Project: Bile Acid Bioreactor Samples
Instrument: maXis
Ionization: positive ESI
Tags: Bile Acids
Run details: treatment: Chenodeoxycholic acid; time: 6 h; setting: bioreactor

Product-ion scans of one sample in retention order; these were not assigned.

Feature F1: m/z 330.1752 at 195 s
> 102.052	0.252
> 120.081	0.460
> 130.049	0.219
> 141.103	0.348
> 143.117	0.469
> 148.063	0.166
> 169.098	0.396
> 171.116	0.285
> 217.134	1.000
> 218.138	0.275
> 225.100	0.186
> 227.112	0.124
> 229.156	0.116
> 245.113	0.963
> 245.163	0.107
> 246.128	0.123
> 268.167	0.207
> 269.169	0.128

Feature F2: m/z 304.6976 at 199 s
> 86.984	0.048
> 100.022	0.356
> 109.077	0.123
> 110.064	0.051
> 116.074	0.055
> 121.082	0.054
> 133.087	0.102
> 136.087	0.062
> 137.085	0.054
> 146.027	1.000
> 147.029	0.170
> 155.116	0.083
> 169.133	0.054
> 177.111	0.070
> 199.107	0.057
> 250.175	0.051
> 277.171	0.069
> 278.167	0.065

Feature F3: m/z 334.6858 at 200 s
> 86.096	0.132
> 125.070	0.098
> 141.101	0.119
> 156.102	0.308
> 167.082	0.310
> 183.113	0.106
> 183.148	0.077
> 184.108	0.254
> 195.077	0.173
> 201.123	1.000
> 202.130	0.098
> 212.103	0.489
> 229.154	0.417
> 230.156	0.061
> 239.139	0.100
> 263.139	0.067
> 267.134	0.070
> 309.144	0.108

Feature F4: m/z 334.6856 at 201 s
> 86.096	0.084
> 98.027	0.060
> 125.071	0.181
> 141.103	0.165
> 155.118	0.068
> 156.102	0.353
> 167.082	0.429
> 183.111	0.083
> 183.149	0.077
> 184.108	0.281
> 185.108	0.072
> 195.077	0.146
> 201.124	1.000
> 202.127	0.152
> 203.126	0.062
> 212.102	0.674
> 229.154	0.592
> 309.145	0.163

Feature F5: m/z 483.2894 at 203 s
> 169.138	0.028
> 183.148	0.128
> 195.115	0.029
> 199.108	0.061
> 211.141	0.122
> 212.151	0.039
> 215.139	1.000
> 216.145	0.125
> 229.153	0.052
> 230.116	0.059
> 239.172	0.026
> 308.198	0.094
> 312.192	0.033
> 331.162	0.030
> 391.229	0.057
> 409.241	0.039
> 421.281	0.030
> 426.274	0.026

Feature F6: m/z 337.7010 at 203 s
> 89.061	0.406
> 120.082	0.188
> 133.087	1.000
> 134.092	0.215
> 138.093	0.207
> 156.103	0.239
> 177.113	0.565
> 184.110	0.195
> 188.069	0.180
> 201.122	0.326
> 207.051	0.415
> 209.141	0.162
> 212.103	0.384
> 233.134	0.200
> 245.163	0.171
> 251.151	0.231
> 291.167	0.175
> 296.165	0.157

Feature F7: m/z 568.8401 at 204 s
> 129.103	0.031
> 133.061	0.024
> 213.087	0.078
> 226.118	0.046
> 230.113	1.000
> 231.116	0.107
> 329.182	0.032
> 339.203	0.040
> 468.245	0.090
> 469.246	0.021

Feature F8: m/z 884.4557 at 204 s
> 177.111	0.075
> 186.125	0.080
> 201.104	0.055
> 229.101	0.079
> 230.113	0.176
> 231.113	0.054
> 240.127	0.048
> 244.131	0.073
> 245.125	0.064
> 314.168	0.079
> 326.213	0.044
> 341.180	0.047
> 516.283	0.300
> 517.284	0.048
> 597.272	0.081
> 710.367	0.142
> 711.362	0.066
> 884.456	1.000

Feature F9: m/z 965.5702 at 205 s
> 183.154	0.057
> 211.151	0.056
> 217.135	0.049
> 230.120	0.096
> 330.153	0.048
> 421.278	0.053
> 428.217	0.173
> 522.324	0.067
> 527.273	0.052
> 643.325	0.048
> 650.384	0.077
> 733.432	0.081
> 734.406	0.060
> 751.428	0.188
> 752.436	0.064
> 852.486	0.049
> 853.488	0.059
> 965.565	1.000

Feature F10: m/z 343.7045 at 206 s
> 112.087	0.293
> 120.080	0.065
> 127.087	0.093
> 139.087	0.075
> 140.081	0.067
> 154.098	0.128
> 155.081	0.221
> 156.075	0.101
> 157.107	0.136
> 169.109	0.535
> 186.134	0.204
> 197.102	0.344
> 214.131	1.000
> 217.130	0.117
> 225.097	0.109
> 229.154	0.381
> 310.202	0.073
> 311.180	0.117

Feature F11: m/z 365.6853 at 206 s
> 84.044	0.034
> 84.081	0.042
> 104.053	0.041
> 120.079	0.061
> 122.060	0.081
> 129.102	0.090
> 130.086	0.147
> 139.085	0.036
> 147.113	0.399
> 167.081	0.873
> 209.128	0.035
> 215.085	0.073
> 217.133	0.454
> 218.136	0.060
> 226.155	0.172
> 244.165	1.000
> 245.129	0.146
> 245.168	0.099

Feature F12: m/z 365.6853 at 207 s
> 84.080	0.085
> 104.052	0.054
> 120.080	0.059
> 122.060	0.055
> 129.103	0.120
> 130.088	0.094
> 147.113	0.314
> 167.082	1.000
> 168.084	0.099
> 195.080	0.047
> 215.085	0.054
> 217.134	0.388
> 218.136	0.047
> 226.157	0.127
> 238.128	0.051
> 244.166	0.929
> 245.130	0.098
> 245.168	0.092

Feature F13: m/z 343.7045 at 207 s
> 112.086	0.244
> 120.080	0.063
> 127.087	0.071
> 140.083	0.071
> 154.098	0.075
> 155.080	0.208
> 157.108	0.114
> 169.108	0.436
> 186.136	0.164
> 197.103	0.428
> 214.130	1.000
> 215.132	0.104
> 217.135	0.129
> 229.154	0.329
> 230.153	0.067
> 274.157	0.073
> 310.193	0.069
> 311.184	0.122

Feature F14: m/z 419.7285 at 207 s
> 133.060	0.044
> 155.082	0.330
> 183.150	0.339
> 185.091	0.044
> 213.088	0.211
> 217.135	0.232
> 224.141	0.055
> 230.114	1.000
> 231.116	0.131
> 240.169	0.130
> 245.129	0.274
> 252.134	0.263
> 253.137	0.060
> 302.148	0.053
> 337.223	0.523
> 338.226	0.108
> 365.216	0.248
> 399.201	0.166

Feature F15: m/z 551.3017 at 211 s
> 155.081	0.042
> 173.128	0.054
> 200.140	0.382
> 201.123	0.103
> 211.149	0.052
> 215.139	0.343
> 217.130	0.038
> 228.135	0.098
> 229.155	0.159
> 230.119	0.053
> 244.129	0.044
> 247.110	0.138
> 325.190	0.047
> 326.206	1.000
> 327.209	0.130
> 389.221	0.039
> 437.734	0.072
> 438.245	0.046

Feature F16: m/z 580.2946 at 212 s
> 186.123	1.000
> 187.128	0.063
> 199.143	0.085
> 201.123	0.108
> 203.113	0.065
> 213.118	0.056
> 214.117	0.265
> 227.096	0.064
> 229.152	0.105
> 230.116	0.081
> 244.126	0.090
> 245.112	0.183
> 272.165	0.064
> 284.129	0.157
> 330.174	0.062
> 397.203	0.122
> 478.263	0.060
> 496.268	0.129

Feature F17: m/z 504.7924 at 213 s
> 133.060	0.057
> 136.076	0.027
> 169.133	0.033
> 197.128	0.069
> 213.087	0.122
> 215.138	0.070
> 226.120	0.185
> 229.155	0.023
> 230.113	1.000
> 231.117	0.101
> 243.135	0.032
> 272.160	0.024
> 307.171	0.027
> 325.188	0.073
> 339.203	0.081
> 438.272	0.048
> 468.244	0.135
> 469.250	0.036

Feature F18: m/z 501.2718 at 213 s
> 127.084	0.107
> 136.074	0.112
> 155.082	0.272
> 169.133	0.146
> 181.096	0.104
> 197.130	0.104
> 213.087	0.127
> 215.139	1.000
> 216.147	0.092
> 226.118	0.111
> 230.113	0.661
> 254.148	0.094
> 272.159	0.403
> 292.129	0.219
> 310.209	0.080
> 325.186	0.082
> 421.170	0.080
> 468.247	0.100

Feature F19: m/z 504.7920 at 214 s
> 101.071	0.041
> 133.063	0.095
> 136.075	0.041
> 155.082	0.047
> 169.131	0.058
> 197.130	0.049
> 198.125	0.045
> 213.087	0.228
> 215.138	0.086
> 226.119	0.176
> 230.113	1.000
> 231.118	0.102
> 272.159	0.041
> 325.185	0.099
> 339.203	0.118
> 371.193	0.038
> 438.269	0.055
> 468.245	0.192

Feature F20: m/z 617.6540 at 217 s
> 147.076	0.087
> 211.145	0.085
> 217.135	0.445
> 229.156	0.177
> 230.114	0.106
> 244.128	0.246
> 245.129	1.000
> 246.131	0.087
> 261.089	0.261
> 263.141	0.181
> 293.155	0.102
> 326.204	0.141
> 340.132	0.211
> 341.180	0.391
> 342.181	0.184
> 358.142	0.100
> 360.192	0.524
> 361.193	0.097

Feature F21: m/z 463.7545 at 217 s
> 120.081	0.101
> 169.133	0.141
> 197.130	0.098
> 209.092	0.087
> 217.131	0.178
> 218.136	0.060
> 227.103	0.156
> 229.156	0.081
> 245.114	1.000
> 246.119	0.143
> 247.115	0.060
> 294.183	0.063
> 314.185	0.074
> 342.183	0.147
> 358.212	0.088
> 427.268	0.087
> 441.245	0.067
> 455.264	0.132

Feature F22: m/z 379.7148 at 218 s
> 116.067	0.110
> 120.079	0.153
> 143.118	0.103
> 169.098	0.328
> 183.112	0.180
> 197.130	0.133
> 199.109	0.289
> 217.134	1.000
> 218.146	0.112
> 227.102	0.588
> 229.120	0.236
> 229.155	0.203
> 244.123	0.127
> 245.129	0.525
> 246.134	0.176
> 268.163	0.386
> 286.149	0.189
> 344.178	0.193

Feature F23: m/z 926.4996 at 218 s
> 169.134	0.115
> 197.127	0.165
> 230.112	0.150
> 312.190	0.062
> 341.182	0.129
> 342.182	0.078
> 355.164	0.093
> 428.209	0.066
> 441.246	0.120
> 486.271	0.096
> 554.335	0.100
> 555.337	0.071
> 583.344	0.065
> 682.389	0.508
> 683.390	0.282
> 730.399	0.060
> 827.436	0.076
> 926.502	1.000

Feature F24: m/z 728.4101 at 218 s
> 146.026	0.085
> 199.115	0.082
> 215.140	0.107
> 217.117	0.098
> 229.153	0.362
> 230.113	0.344
> 234.104	0.078
> 244.131	0.115
> 272.160	0.085
> 285.140	0.079
> 326.208	0.089
> 341.181	0.140
> 360.188	0.092
> 438.239	0.095
> 456.240	0.073
> 615.336	0.103
> 712.381	0.076
> 728.412	1.000

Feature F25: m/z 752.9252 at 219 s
> 215.139	1.000
> 216.142	0.120
> 226.118	0.082
> 230.114	0.104
> 263.139	0.136
> 316.188	0.177
> 340.160	0.082
> 344.183	0.107
> 453.244	0.286
> 489.233	0.287
> 540.272	0.101
> 588.303	0.084
> 635.350	0.217
> 636.347	0.184
> 638.351	0.153
> 653.362	0.875
> 654.365	0.292
> 751.365	0.727

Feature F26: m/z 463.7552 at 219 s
> 101.070	0.072
> 120.081	0.082
> 126.052	0.066
> 169.136	0.183
> 197.128	0.142
> 209.090	0.112
> 217.134	0.239
> 227.100	0.109
> 229.151	0.123
> 245.114	1.000
> 246.118	0.093
> 342.178	0.209
> 358.215	0.089
> 359.207	0.054
> 413.255	0.078
> 427.266	0.076
> 441.249	0.079
> 455.264	0.122

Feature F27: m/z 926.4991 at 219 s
> 169.135	0.095
> 197.126	0.134
> 217.133	0.071
> 246.135	0.068
> 341.187	0.085
> 342.186	0.103
> 356.142	0.081
> 373.174	0.176
> 441.247	0.074
> 455.270	0.108
> 486.264	0.080
> 554.338	0.132
> 583.335	0.070
> 682.390	0.451
> 683.406	0.198
> 827.433	0.125
> 828.448	0.073
> 926.497	1.000

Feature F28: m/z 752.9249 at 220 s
> 215.139	1.000
> 216.141	0.128
> 226.117	0.061
> 230.112	0.075
> 316.186	0.154
> 340.158	0.077
> 425.252	0.067
> 453.246	0.188
> 489.235	0.119
> 588.299	0.059
> 635.346	0.171
> 636.335	0.108
> 638.355	0.110
> 653.360	0.752
> 654.363	0.269
> 655.363	0.055
> 689.436	0.081
> 751.365	0.263

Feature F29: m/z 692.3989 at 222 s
> 155.082	0.305
> 185.165	0.113
> 209.091	0.194
> 215.139	1.000
> 223.156	0.122
> 229.155	0.427
> 230.159	0.119
> 244.127	0.228
> 251.149	0.118
> 272.160	0.434
> 273.161	0.123
> 280.165	0.228
> 385.246	0.122
> 393.249	0.256
> 394.249	0.115
> 421.244	0.242
> 439.289	0.105
> 478.264	0.212

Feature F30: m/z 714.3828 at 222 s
> 127.085	0.015
> 155.081	0.016
> 201.124	0.017
> 211.143	0.016
> 215.143	0.029
> 216.140	0.020
> 226.117	0.025
> 230.115	0.019
> 244.127	0.017
> 272.159	0.022
> 284.124	0.023
> 302.143	0.015
> 326.208	0.031
> 331.164	0.021
> 518.250	0.017
> 615.315	0.110
> 616.311	0.029
> 714.376	1.000

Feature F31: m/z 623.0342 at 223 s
> 217.135	0.384
> 218.137	0.062
> 229.156	0.068
> 245.128	0.298
> 263.139	0.127
> 331.954	0.069
> 351.960	0.080
> 360.192	0.132
> 393.972	0.127
> 413.975	0.115
> 415.973	0.087
> 455.988	0.132
> 475.995	0.150
> 477.988	0.300
> 540.006	0.746
> 541.009	0.112
> 558.017	0.221
> 623.032	1.000

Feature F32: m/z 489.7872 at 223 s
> 116.071	0.215
> 133.060	0.087
> 173.129	0.555
> 183.147	0.112
> 198.126	0.099
> 226.120	0.430
> 229.155	1.000
> 230.110	0.138
> 230.154	0.165
> 326.208	0.885
> 327.211	0.126
> 340.164	0.309
> 341.156	0.096
> 357.200	0.084
> 408.214	0.077
> 425.247	0.156
> 453.245	0.316
> 454.242	0.118

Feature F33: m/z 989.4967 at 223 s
> 129.103	0.071
> 186.123	0.064
> 212.101	0.168
> 217.140	0.085
> 229.155	0.518
> 245.125	0.077
> 419.153	0.072
> 428.212	0.067
> 429.221	0.077
> 437.173	0.088
> 440.249	1.000
> 441.252	0.203
> 489.281	0.069
> 530.295	0.082
> 551.268	0.067
> 618.282	0.088
> 761.349	0.122
> 989.495	0.232

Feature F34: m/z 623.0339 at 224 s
> 217.133	0.240
> 245.128	0.205
> 263.138	0.078
> 331.954	0.128
> 351.961	0.071
> 360.192	0.053
> 383.225	0.052
> 393.971	0.174
> 413.977	0.129
> 415.973	0.128
> 455.987	0.170
> 457.982	0.050
> 475.992	0.184
> 477.988	0.323
> 540.007	0.982
> 541.006	0.077
> 558.016	0.288
> 623.031	1.000

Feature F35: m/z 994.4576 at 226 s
> 233.128	0.089
> 261.123	0.250
> 359.123	0.057
> 376.186	1.000
> 377.189	0.169
> 378.190	0.060
> 489.267	0.081
> 506.193	0.099
> 591.288	0.087
> 592.279	0.059
> 601.265	0.078
> 602.244	0.054
> 618.289	0.273
> 619.274	0.579
> 620.276	0.229
> 878.410	0.053
> 879.396	0.094
> 994.462	0.304

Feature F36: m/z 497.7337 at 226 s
> 116.071	1.000
> 117.076	0.095
> 133.059	0.128
> 136.075	0.295
> 185.058	0.066
> 233.130	0.422
> 234.128	0.076
> 244.099	0.061
> 248.089	0.090
> 261.121	0.113
> 261.157	0.086
> 279.127	0.078
> 358.133	0.117
> 359.122	0.221
> 374.208	0.070
> 460.176	0.066
> 461.161	0.063
> 478.196	0.077

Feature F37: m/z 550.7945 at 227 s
> 133.061	0.033
> 136.076	0.103
> 155.081	0.040
> 183.148	0.056
> 213.088	0.111
> 217.132	0.097
> 230.113	1.000
> 231.116	0.105
> 235.144	0.155
> 245.128	0.081
> 252.135	0.053
> 263.139	0.107
> 337.223	0.215
> 338.227	0.042
> 360.191	0.049
> 365.218	0.258
> 366.221	0.051
> 399.203	0.051

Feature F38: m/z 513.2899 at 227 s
> 171.149	0.144
> 195.111	0.034
> 199.102	0.026
> 199.143	0.098
> 209.094	0.040
> 217.130	0.040
> 227.106	0.081
> 245.113	1.000
> 246.117	0.095
> 342.181	0.112
> 343.182	0.034
> 358.213	0.031
> 359.211	0.028
> 427.268	0.044
> 455.263	0.160
> 456.266	0.062
> 472.293	0.087
> 486.265	0.045

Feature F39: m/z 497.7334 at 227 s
> 116.071	1.000
> 117.071	0.174
> 136.076	0.538
> 137.079	0.107
> 229.156	0.249
> 230.119	0.135
> 244.094	0.116
> 245.114	0.092
> 248.087	0.105
> 248.142	0.141
> 261.122	0.134
> 276.134	0.132
> 340.123	0.097
> 358.130	0.101
> 359.120	0.280
> 376.193	0.092
> 478.189	0.104
> 495.251	0.130

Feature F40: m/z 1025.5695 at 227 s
> 245.113	0.040
> 342.184	0.044
> 355.164	0.031
> 356.147	0.031
> 373.174	0.084
> 455.267	0.070
> 583.324	0.161
> 584.319	0.049
> 653.401	0.064
> 654.404	0.039
> 730.371	0.019
> 781.458	0.371
> 782.465	0.235
> 783.465	0.045
> 827.428	0.651
> 828.432	0.340
> 829.435	0.120
> 1025.564	1.000

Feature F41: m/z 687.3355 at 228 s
> 183.158	0.068
> 187.103	0.083
> 212.103	0.154
> 213.119	0.317
> 214.128	0.123
> 229.156	1.000
> 230.112	0.124
> 230.159	0.096
> 244.128	0.175
> 245.121	0.073
> 288.119	0.115
> 326.205	0.084
> 327.173	0.076
> 440.251	0.309
> 441.255	0.101
> 534.218	0.084
> 619.272	0.068
> 685.315	0.081

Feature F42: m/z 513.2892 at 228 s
> 120.081	0.052
> 171.149	0.261
> 195.113	0.039
> 199.144	0.100
> 209.092	0.038
> 217.134	0.056
> 227.103	0.062
> 245.114	1.000
> 246.117	0.112
> 342.182	0.166
> 343.185	0.033
> 358.212	0.059
> 427.269	0.086
> 455.265	0.243
> 456.269	0.068
> 472.292	0.112
> 473.293	0.033
> 486.271	0.060

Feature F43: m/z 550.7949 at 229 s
> 133.061	0.029
> 136.076	0.112
> 155.081	0.041
> 183.149	0.060
> 213.087	0.106
> 217.133	0.082
> 230.113	1.000
> 231.116	0.090
> 235.144	0.159
> 245.129	0.068
> 252.133	0.037
> 263.138	0.063
> 337.223	0.224
> 338.226	0.054
> 360.194	0.027
> 365.218	0.251
> 366.221	0.041
> 399.205	0.038

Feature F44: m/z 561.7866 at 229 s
> 136.075	0.702
> 137.080	0.097
> 171.151	0.094
> 213.090	0.113
> 217.132	0.516
> 229.154	0.102
> 230.114	1.000
> 231.117	0.123
> 235.145	0.797
> 236.145	0.088
> 244.127	0.102
> 245.128	0.266
> 263.139	0.277
> 337.217	0.126
> 346.166	0.089
> 360.192	0.129
> 365.217	0.177
> 366.218	0.089

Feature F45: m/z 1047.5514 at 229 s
> 114.103	0.053
> 115.096	0.052
> 183.145	0.042
> 227.162	0.039
> 230.117	0.047
> 245.126	0.066
> 268.165	0.042
> 376.182	0.043
> 386.210	0.044
> 428.229	0.048
> 429.086	0.039
> 527.305	0.037
> 547.207	0.040
> 565.193	0.046
> 1025.578	0.039
> 1045.430	0.048
> 1045.490	0.036
> 1047.553	1.000

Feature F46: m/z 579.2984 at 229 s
> 116.071	0.217
> 132.105	0.146
> 181.138	0.159
> 183.150	0.135
> 212.102	0.138
> 215.139	0.129
> 227.107	0.123
> 229.153	1.000
> 230.112	0.611
> 230.151	0.098
> 231.111	0.088
> 244.131	0.101
> 245.115	0.383
> 288.117	0.147
> 326.207	0.167
> 409.197	0.094
> 466.249	0.098
> 533.258	0.090

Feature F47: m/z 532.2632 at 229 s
> 127.090	0.110
> 155.081	0.270
> 156.082	0.084
> 171.147	0.177
> 186.125	0.067
> 199.142	0.107
> 219.133	0.120
> 229.154	1.000
> 230.156	0.171
> 233.159	0.065
> 244.156	0.068
> 245.133	0.100
> 273.087	0.089
> 302.150	0.101
> 371.666	0.066
> 419.209	0.079
> 419.241	0.072
> 532.266	0.317

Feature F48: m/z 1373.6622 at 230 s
> 440.248	0.086
> 441.248	0.097
> 553.342	0.075
> 755.387	0.057
> 934.400	0.119
> 934.429	0.133
> 935.412	0.084
> 1087.570	0.045
> 1101.611	0.039
> 1162.451	0.038
> 1207.295	0.046
> 1263.503	0.035
> 1326.458	0.046
> 1373.671	1.000

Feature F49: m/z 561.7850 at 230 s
> 136.077	0.604
> 137.079	0.106
> 171.152	0.105
> 211.147	0.085
> 213.087	0.089
> 217.134	0.558
> 230.113	1.000
> 231.117	0.161
> 235.145	0.761
> 236.149	0.169
> 244.134	0.103
> 245.127	0.248
> 263.136	0.324
> 264.141	0.106
> 337.222	0.200
> 360.195	0.189
> 365.216	0.180
> 430.718	0.161

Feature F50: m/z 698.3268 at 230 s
> 120.068	0.037
> 212.104	0.152
> 217.084	0.225
> 229.155	1.000
> 230.115	0.069
> 230.159	0.213
> 244.132	0.064
> 288.118	0.194
> 289.123	0.057
> 310.107	0.040
> 326.207	0.039
> 343.199	0.054
> 440.252	0.266
> 441.249	0.059
> 462.231	0.056
> 534.220	0.047
> 554.777	0.062
> 698.326	0.066

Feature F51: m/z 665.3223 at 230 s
> 167.079	0.112
> 173.058	0.167
> 183.149	0.097
> 186.048	0.079
> 203.099	0.217
> 212.104	0.182
> 215.139	0.079
> 229.155	1.000
> 230.114	0.113
> 326.206	0.435
> 327.209	0.132
> 343.195	0.204
> 361.192	0.078
> 439.289	0.079
> 440.245	0.325
> 441.255	0.182
> 622.060	0.127
> 663.307	0.250

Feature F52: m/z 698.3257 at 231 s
> 167.080	0.046
> 186.123	0.037
> 212.101	0.068
> 217.083	0.360
> 229.154	1.000
> 230.120	0.042
> 230.158	0.125
> 273.089	0.037
> 288.119	0.189
> 289.129	0.052
> 299.129	0.048
> 440.255	0.113
> 441.253	0.043
> 453.230	0.039
> 462.232	0.047
> 534.225	0.038
> 553.338	0.056
> 554.769	0.037

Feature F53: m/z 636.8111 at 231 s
> 169.136	0.092
> 187.073	0.055
> 187.110	0.064
> 197.130	0.138
> 212.102	0.131
> 229.154	1.000
> 230.112	0.122
> 230.156	0.063
> 244.131	0.069
> 245.109	0.054
> 245.130	0.046
> 309.140	0.091
> 310.209	0.078
> 409.280	0.101
> 410.289	0.083
> 425.276	0.205
> 440.252	0.120
> 441.255	0.062

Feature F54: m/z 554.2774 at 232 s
> 116.071	0.188
> 133.059	0.061
> 136.077	0.244
> 211.146	0.068
> 213.088	0.144
> 217.133	0.083
> 230.114	1.000
> 231.117	0.176
> 232.118	0.062
> 235.143	0.223
> 236.146	0.076
> 252.134	0.080
> 263.139	0.106
> 337.225	0.247
> 338.226	0.069
> 365.220	0.219
> 366.221	0.110
> 399.201	0.065

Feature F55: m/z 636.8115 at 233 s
> 120.080	0.087
> 169.134	0.215
> 185.166	0.107
> 187.114	0.100
> 195.112	0.084
> 211.144	0.085
> 212.105	0.304
> 213.121	0.185
> 229.154	1.000
> 230.114	0.105
> 244.133	0.259
> 245.112	0.178
> 309.142	0.082
> 310.210	0.182
> 409.279	0.130
> 410.201	0.110
> 425.274	0.209
> 538.774	0.097

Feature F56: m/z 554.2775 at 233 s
> 116.068	0.157
> 136.075	0.155
> 183.149	0.137
> 213.088	0.229
> 214.089	0.098
> 217.135	0.184
> 230.113	1.000
> 231.114	0.307
> 233.123	0.092
> 235.145	0.256
> 245.129	0.127
> 263.136	0.101
> 326.206	0.080
> 337.224	0.265
> 338.222	0.112
> 360.193	0.098
> 365.214	0.270
> 366.220	0.079

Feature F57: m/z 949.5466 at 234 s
> 197.132	0.044
> 213.123	1.000
> 214.125	0.101
> 217.146	0.040
> 229.156	0.041
> 230.117	0.065
> 312.194	0.039
> 314.196	0.037
> 440.253	0.037
> 527.206	0.049
> 527.273	0.057
> 616.286	0.035
> 653.353	0.192
> 654.359	0.084
> 745.209	0.034
> 759.422	0.035
> 831.294	0.040
> 947.493	0.042

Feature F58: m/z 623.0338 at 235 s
> 291.937	0.038
> 331.953	0.093
> 351.963	0.056
> 353.956	0.044
> 373.961	0.047
> 393.970	0.213
> 395.965	0.054
> 413.977	0.116
> 415.972	0.145
> 455.988	0.164
> 457.984	0.055
> 475.992	0.186
> 477.990	0.388
> 527.194	0.081
> 540.004	0.881
> 541.010	0.104
> 558.015	0.286
> 623.031	1.000

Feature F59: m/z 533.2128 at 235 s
> 126.056	0.073
> 136.078	0.068
> 146.026	0.697
> 147.028	0.106
> 173.074	0.050
> 183.149	0.078
> 217.113	0.043
> 229.063	0.149
> 229.154	1.000
> 230.064	0.090
> 230.163	0.180
> 245.139	0.059
> 277.065	0.094
> 277.101	0.053
> 279.061	0.054
> 284.116	0.045
> 296.202	0.044
> 428.172	0.046

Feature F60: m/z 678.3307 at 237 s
> 189.090	0.067
> 199.068	0.093
> 205.117	0.068
> 212.106	0.135
> 213.123	0.373
> 215.140	0.100
> 229.153	1.000
> 230.112	0.165
> 230.157	0.098
> 244.129	0.175
> 245.130	0.073
> 270.110	0.105
> 271.120	0.076
> 341.179	0.153
> 342.179	0.125
> 440.245	0.143
> 441.238	0.074
> 534.219	0.134

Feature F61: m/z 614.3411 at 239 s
> 120.081	0.084
> 197.130	0.056
> 200.138	0.099
> 213.124	0.079
> 215.141	0.072
> 229.154	0.151
> 230.113	0.094
> 239.091	0.074
> 245.108	0.072
> 259.157	0.090
> 287.151	1.000
> 288.151	0.169
> 357.181	0.077
> 388.187	0.214
> 433.218	0.064
> 497.268	0.061
> 498.291	0.091
> 612.341	0.152

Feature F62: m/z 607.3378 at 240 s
> 116.069	0.108
> 133.062	0.062
> 136.075	0.131
> 183.150	0.109
> 213.088	0.108
> 214.166	0.060
> 229.158	0.110
> 230.115	1.000
> 231.119	0.137
> 252.138	0.062
> 337.221	0.084
> 344.175	0.081
> 365.219	0.109
> 473.271	0.063
> 489.565	0.062
> 581.331	0.080
> 584.328	0.066
> 594.318	0.073

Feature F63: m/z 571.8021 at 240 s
> 171.149	1.000
> 199.107	0.235
> 199.145	0.881
> 200.146	0.114
> 217.131	0.134
> 227.102	0.438
> 229.157	0.326
> 230.114	0.677
> 245.114	0.325
> 277.155	0.108
> 337.227	0.149
> 342.181	0.148
> 344.183	0.909
> 345.180	0.186
> 365.216	0.184
> 455.271	0.129
> 474.744	0.825
> 475.245	0.362

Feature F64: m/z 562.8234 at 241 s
> 118.086	0.146
> 171.149	0.481
> 199.108	0.313
> 199.144	0.330
> 227.103	0.562
> 229.118	0.143
> 245.116	0.151
> 247.129	0.093
> 292.166	0.167
> 326.171	0.177
> 342.181	0.179
> 344.182	1.000
> 345.185	0.194
> 455.264	0.312
> 456.267	0.090
> 472.290	0.144
> 486.270	0.101
> 555.329	0.107

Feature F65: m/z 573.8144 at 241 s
> 118.086	0.072
> 171.149	0.624
> 172.152	0.087
> 199.108	0.112
> 199.144	0.478
> 227.103	0.269
> 230.113	0.112
> 245.119	0.064
> 326.170	0.076
> 342.182	0.069
> 344.181	0.504
> 345.184	0.109
> 426.218	0.119
> 426.719	0.084
> 455.263	0.100
> 474.744	1.000
> 475.245	0.506
> 475.745	0.184

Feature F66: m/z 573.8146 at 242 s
> 118.086	0.135
> 171.149	1.000
> 172.152	0.114
> 199.112	0.206
> 199.145	0.691
> 200.146	0.115
> 227.102	0.330
> 229.121	0.146
> 230.113	0.199
> 245.119	0.190
> 342.182	0.131
> 344.182	0.593
> 345.181	0.131
> 426.214	0.127
> 455.266	0.171
> 474.743	0.780
> 475.250	0.270
> 475.748	0.130

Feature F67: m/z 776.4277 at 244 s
> 86.100	0.066
> 227.088	0.054
> 227.174	0.053
> 229.155	0.119
> 230.114	0.209
> 245.113	1.000
> 246.114	0.126
> 373.170	0.058
> 460.200	0.066
> 527.278	0.105
> 583.310	0.076
> 584.321	0.063
> 610.711	0.053
> 626.336	0.053
> 708.399	0.057
> 725.419	0.194
> 726.432	0.119
> 769.855	0.069

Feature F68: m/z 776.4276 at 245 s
> 213.090	0.030
> 229.152	0.036
> 230.113	0.099
> 244.130	0.026
> 245.114	1.000
> 246.117	0.112
> 331.161	0.076
> 355.159	0.041
> 373.170	0.032
> 430.231	0.038
> 583.323	0.120
> 584.330	0.032
> 626.353	0.099
> 707.415	0.076
> 708.402	0.029
> 725.415	0.247
> 726.419	0.152
> 727.426	0.026

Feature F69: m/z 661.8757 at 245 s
> 209.093	0.028
> 220.108	0.028
> 229.151	0.026
> 230.115	0.092
> 231.117	0.047
> 242.150	0.028
> 244.128	0.056
> 245.113	1.000
> 246.113	0.149
> 296.197	0.029
> 344.193	0.029
> 355.162	0.036
> 356.211	0.026
> 397.243	0.057
> 479.300	0.032
> 496.312	0.146
> 583.328	0.116
> 584.318	0.035

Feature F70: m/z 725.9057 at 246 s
> 197.132	0.062
> 215.136	0.049
> 217.141	0.050
> 230.109	0.099
> 242.151	0.069
> 244.119	0.055
> 245.112	1.000
> 246.116	0.152
> 344.173	0.086
> 407.291	0.054
> 525.302	0.127
> 583.323	0.201
> 584.322	0.097
> 606.350	0.048
> 607.357	0.083
> 608.358	0.051
> 624.367	0.141
> 682.385	0.052

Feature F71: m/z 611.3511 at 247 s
> 101.071	0.048
> 169.131	0.055
> 173.130	0.039
> 197.128	0.086
> 199.110	0.044
> 199.142	0.040
> 201.122	0.075
> 227.106	0.073
> 229.122	0.051
> 245.114	1.000
> 246.117	0.133
> 296.196	0.084
> 297.198	0.038
> 342.184	0.061
> 344.179	0.042
> 395.265	0.075
> 583.320	0.142
> 584.322	0.054

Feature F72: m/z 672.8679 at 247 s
> 101.070	0.059
> 171.108	0.065
> 199.111	0.142
> 215.137	0.072
> 229.153	0.136
> 244.132	0.109
> 245.112	1.000
> 246.109	0.066
> 298.174	0.201
> 341.180	0.071
> 344.185	0.063
> 369.242	0.067
> 383.233	0.060
> 397.257	0.199
> 473.275	0.562
> 474.273	0.115
> 496.314	0.170
> 583.318	0.145

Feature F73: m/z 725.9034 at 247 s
> 107.054	0.053
> 138.055	0.055
> 203.106	0.057
> 217.075	0.083
> 230.108	0.086
> 231.120	0.068
> 245.113	1.000
> 246.118	0.126
> 396.265	0.058
> 428.211	0.091
> 440.252	0.051
> 480.277	0.053
> 508.299	0.053
> 583.325	0.115
> 584.320	0.095
> 606.350	0.052
> 624.388	0.069
> 688.968	0.051

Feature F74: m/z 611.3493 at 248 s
> 86.096	0.045
> 148.060	0.056
> 197.126	0.108
> 201.122	0.090
> 209.094	0.058
> 215.136	0.047
> 229.151	0.044
> 245.113	1.000
> 246.115	0.110
> 296.198	0.132
> 344.184	0.045
> 356.141	0.039
> 455.260	0.040
> 456.272	0.044
> 472.285	0.045
> 492.311	0.045
> 583.323	0.145
> 584.331	0.074
